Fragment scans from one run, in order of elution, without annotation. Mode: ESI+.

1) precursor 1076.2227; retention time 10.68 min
[
[1076.2307,100];
[1074.2727,17];
[1073.7454,20];
[1073.2384,15];
[1067.8357,4];
[1059.8890,5];
[1055.2336,7];
[1052.7094,4];
[1048.2031,4];
[1030.0555,4];
[953.3776,4];
[725.4670,4];
[573.9683,4];
[524.8205,4];
[509.8177,4];
[505.3495,4];
[487.2422,4];
[463.1322,4];
[430.9209,5];
[367.2269,4];
[261.1718,4];
[254.9804,4];
[233.1711,4];
[226.9538,9];
[184.8919,4];
[177.1183,5];
[89.0485,4];
[87.0430,10]
]

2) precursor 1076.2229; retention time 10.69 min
[
[1076.2253,100];
[1074.2678,13];
[1074.1462,3];
[1074.0792,7];
[1073.7972,4];
[1073.7417,19];
[1073.2512,14];
[1073.1625,4];
[1054.8905,3];
[1053.7211,3];
[1053.2443,4];
[1052.7484,5];
[1029.7629,4];
[966.6887,3];
[943.3633,4];
[902.5953,3];
[830.0839,4];
[803.2130,3];
[794.5280,3];
[793.6922,4];
[777.5507,4];
[755.3732,4];
[672.9943,3];
[366.1479,4];
[335.7099,4];
[301.1634,3];
[87.0446,8];
[81.0290,3]
]

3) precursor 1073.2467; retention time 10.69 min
[
[1073.2362,100];
[1071.2307,14];
[1070.1490,16];
[1069.2456,15];
[1069.0769,24];
[1055.2267,16];
[1054.2335,14];
[1053.7150,18];
[1041.7045,15];
[1023.6837,15];
[1021.0217,13];
[989.6968,16];
[989.1754,25];
[910.6058,14];
[739.0130,16];
[725.7993,15];
[638.2291,25];
[589.3539,14];
[450.9630,13];
[415.7511,15];
[413.2655,14];
[343.2206,21];
[337.1044,14];
[266.1485,19];
[254.2709,18];
[135.0923,15];
[101.0940,35];
[87.0433,89]
]

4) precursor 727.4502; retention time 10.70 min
[
[725.8153,57];
[725.6209,6];
[725.4816,100];
[725.3916,3];
[725.1454,98];
[725.0826,9];
[725.0153,7];
[724.8804,4];
[724.8102,79];
[724.4975,8];
[724.2479,5];
[724.1645,8];
[724.0134,4];
[723.8191,5];
[710.1492,9];
[706.4772,8];
[706.1552,5];
[705.4651,4];
[687.4454,5];
[686.4319,25];
[685.4323,64];
[545.3586,3];
[341.1885,3];
[337.1087,3];
[317.0065,3];
[200.1191,3];
[117.0873,4];
[87.0405,4]
]

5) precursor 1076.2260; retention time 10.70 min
[
[1076.2234,100];
[1074.4553,2];
[1074.2427,17];
[1074.0997,3];
[1073.7472,20];
[1073.2500,24];
[1072.2546,3];
[1053.2037,3];
[1052.7117,4];
[1049.2192,3];
[1046.6896,4];
[1024.2051,3];
[989.3862,2];
[989.1488,2];
[966.2220,3];
[943.3215,3];
[920.3107,3];
[878.0504,3];
[803.5438,3];
[759.1441,3];
[554.2947,2];
[533.3233,3];
[313.1887,3];
[261.0105,3];
[135.0053,3];
[108.0901,3];
[87.0417,5];
[87.0141,3]
]

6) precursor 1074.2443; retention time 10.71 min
[
[1074.2550,37];
[1071.7728,14];
[1071.2640,23];
[1070.4351,13];
[1070.0669,20];
[1054.4364,17];
[1053.7161,24];
[1053.6611,14];
[1053.5720,13];
[1053.2219,24];
[1052.6997,16];
[999.1321,15];
[961.1674,14];
[803.2220,14];
[802.2955,31];
[699.4465,16];
[681.3498,13];
[631.6469,13];
[591.3777,16];
[466.9790,20];
[459.2448,14];
[337.1071,31];
[262.1665,15];
[233.1721,23];
[205.1230,13];
[200.1284,26];
[200.0612,13];
[87.0431,100]
]

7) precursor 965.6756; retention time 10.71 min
[
[963.8619,26];
[963.6962,100];
[963.1859,57];
[962.6557,45];
[962.1998,23];
[962.0992,31];
[961.8177,24];
[961.6652,54];
[961.1687,57];
[957.6422,24];
[944.6427,32];
[943.1564,42];
[931.2713,24];
[921.5934,35];
[803.5635,38];
[803.2267,43];
[793.4873,25];
[687.1339,22];
[630.4767,23];
[578.9883,24];
[469.2372,23];
[399.2927,24];
[360.8676,24];
[325.2281,20];
[256.1594,20];
[94.1267,24];
[87.0424,27];
[81.0319,56]
]

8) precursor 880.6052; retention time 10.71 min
[
[880.5944,89];
[879.1021,87];
[878.9091,57];
[878.6165,100];
[878.4909,38];
[878.2922,91];
[877.5820,34];
[861.5963,42];
[861.2741,31];
[860.9172,75];
[822.5733,24];
[822.5345,30];
[822.2327,25];
[820.8994,26];
[803.5508,36];
[803.2571,30];
[765.5037,30];
[527.3518,30];
[453.5112,30];
[422.2475,24];
[392.9385,26];
[365.1319,26];
[337.1091,43];
[217.1082,49];
[200.1186,39];
[149.9830,24];
[107.9903,24];
[82.9435,26]
]

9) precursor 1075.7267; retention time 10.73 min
[
[1075.7260,100];
[1073.9867,2];
[1073.9082,1];
[1073.7456,44];
[1073.5731,2];
[1073.2448,33];
[1073.1034,1];
[1072.8662,1];
[1072.7726,2];
[1072.2904,2];
[1071.7808,2];
[1071.7432,2];
[1071.6094,1];
[1071.2936,1];
[1071.2537,1];
[1054.2213,1];
[1053.2119,1];
[1047.2028,1];
[990.6935,1];
[965.6629,1];
[803.8715,1];
[287.1853,1];
[229.1473,1];
[203.1265,3];
[200.1193,1];
[175.1302,1];
[117.0911,2];
[87.0422,5]
]

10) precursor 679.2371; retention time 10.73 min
[
[677.4087,25];
[677.2281,2];
[676.9673,2];
[676.7897,2];
[675.9488,3];
[675.4653,3];
[664.4626,4];
[632.4082,3];
[631.4129,3];
[573.3766,4];
[552.3363,2];
[551.3301,3];
[495.2684,4];
[422.9673,2];
[420.3126,2];
[383.1357,4];
[367.1479,2];
[366.1377,35];
[365.1347,100];
[365.0762,2];
[339.1179,3];
[338.1058,15];
[337.1032,57];
[296.1956,2];
[272.8032,2];
[244.1061,2];
[226.9505,3];
[167.0691,3]
]

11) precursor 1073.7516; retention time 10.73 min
[
[1073.7472,100];
[1071.7614,25];
[1071.2166,14];
[1071.1425,19];
[1067.1700,24];
[1065.6815,14];
[1054.2272,15];
[1053.7352,37];
[1053.2295,42];
[1052.7528,15];
[1025.7673,15];
[995.8703,17];
[939.6441,18];
[930.6167,14];
[899.6283,20];
[803.5755,15];
[758.9896,16];
[668.9858,15];
[641.9121,16];
[631.4058,16];
[417.2583,21];
[399.2394,16];
[371.2395,16];
[313.2143,13];
[276.1777,13];
[261.1699,16];
[200.1200,14];
[87.0436,37]
]

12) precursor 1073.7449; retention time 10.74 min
[
[1073.7520,100];
[1071.7977,13];
[1071.2653,5];
[1070.7880,6];
[1069.2280,7];
[1054.4855,6];
[1053.7410,7];
[1053.2188,14];
[1037.0414,5];
[1024.9993,6];
[998.0840,6];
[988.6627,6];
[939.6048,6];
[932.8635,6];
[860.9119,5];
[814.5492,6];
[803.2195,14];
[800.8531,5];
[647.4115,8];
[533.3204,5];
[372.2530,5];
[341.2141,7];
[337.0912,9];
[227.9218,5];
[169.0909,6];
[117.0879,6];
[89.0467,5];
[87.0449,16]
]

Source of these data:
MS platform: maXis
Run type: blank
Study: Danone fermentation study
Keywords: fecal, fermentation, fermented foods
Repository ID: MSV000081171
